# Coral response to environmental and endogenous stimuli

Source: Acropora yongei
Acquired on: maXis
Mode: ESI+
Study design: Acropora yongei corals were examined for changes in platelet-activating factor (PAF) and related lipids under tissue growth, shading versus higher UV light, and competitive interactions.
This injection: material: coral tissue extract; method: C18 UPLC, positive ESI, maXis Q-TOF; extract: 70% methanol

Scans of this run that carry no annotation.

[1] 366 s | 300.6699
>30%:
104.109,112.991,132.103,178.108,184.076,234.133
10-30%:
108.096,114.001,115.011,124.998,143.119,149.013,160.064,175.925,183.039,192.048,199.038,212.117,219.127,235.068,235.138,256.886,258.045,260.925,263.079,265.109,267.132,292.149

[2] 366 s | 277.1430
>30%:
131.003,147.032,149.016,156.036
10-30%:
98.974,100.020,104.014,116.007,118.031,132.004,135.090,147.072,153.957,157.030,160.119,163.942,166.066,170.995,174.022,177.155,191.023,194.933,209.038,212.944,219.030,220.065,236.048,244.899

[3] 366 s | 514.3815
>30%:
104.108,105.113,107.089,121.108,132.107,134.104,135.119,137.131,145.102,147.122,149.132,151.147,161.131,172.124,178.107,243.210,252.147,261.223,262.227,275.039,285.954,300.863,305.156,327.940,353.027,364.936,390.911,410.199

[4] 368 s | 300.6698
>30%:
104.109,132.102,133.107,184.073,234.136
10-30%:
100.954,112.992,124.989,131.002,147.031,149.015,155.187,168.065,177.052,180.936,210.965,221.923,235.136,237.080,240.115,249.078,257.074,270.284,271.135,272.914,273.092,282.284,293.096

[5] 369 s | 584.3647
>30%:
525.279
10-30%:
104.107,146.985,184.087,330.859,362.658,385.277,425.271,459.250,460.847,481.254,482.270,483.269,513.308,514.299,516.598,526.282,527.294
<10%:
100.115,199.980,290.112,350.844,363.853,408.910,426.751,492.783,519.810,528.277

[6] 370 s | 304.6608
>30%:
104.108,112.993,125.001,184.074,240.102
10-30%:
119.089,136.931,154.943,162.948,166.065,167.047,180.958,181.030,185.079,192.960,210.969,212.237,233.088,235.168,239.097,241.104,242.106,254.996,266.111,266.911,286.139,296.055
<10%:
261.123

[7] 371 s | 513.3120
>30%:
104.105,104.127,135.005,141.150,184.068,234.125,240.092,241.175,243.210,249.114,253.909,262.933,275.104,292.050,299.177,313.274,317.005,323.050,341.090,348.893,372.885,387.037,396.371,420.821,423.325,431.195,453.193,464.828

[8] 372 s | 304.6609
>30%:
121.027,125.003,184.073,185.083,191.995,212.238,224.894,240.100,261.155,261.895,292.248
10-30%:
104.108,125.024,130.027,149.033,192.962,227.105,227.883,228.938,228.989,240.140,254.994,257.936,260.907,261.123,262.924,263.909,279.995

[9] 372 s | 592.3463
>30%:
146.983,409.271,533.257
10-30%:
147.993,279.210,387.289,388.289,410.277,410.340,531.252,534.272,562.094
<10%:
123.085,148.810,164.993,201.175,208.004,218.162,235.953,444.860,457.380,484.854,504.823,505.217,524.206,532.266,534.946,535.236

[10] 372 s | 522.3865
>30%:
133.101,144.099,184.081,218.138,219.153,222.908,236.148,242.125,248.120,253.180,265.859,277.138,343.329,359.893,362.999,363.412,369.393,386.469,395.480,404.932,414.827,424.912,427.833,429.197,438.186,442.810,479.218,505.359

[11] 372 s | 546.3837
>30%:
184.075,546.378
<10%:
85.878,97.078,115.962,125.006,144.099,145.104,185.075,201.135,249.093,250.181,260.056,262.924,298.173,304.895,322.867,355.879,363.286,363.834,376.828,384.867,441.298,445.490,452.008,463.825,480.482,529.377

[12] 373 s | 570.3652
>30%:
184.075
10-30%:
104.109,146.983,363.286,364.299,385.270
<10%:
98.988,105.112,107.087,125.004,159.123,177.001,185.078,208.000,249.159,262.076,307.255,385.113,392.881,436.813,484.250,485.315,493.588,509.270,510.261,527.186,552.351,568.330
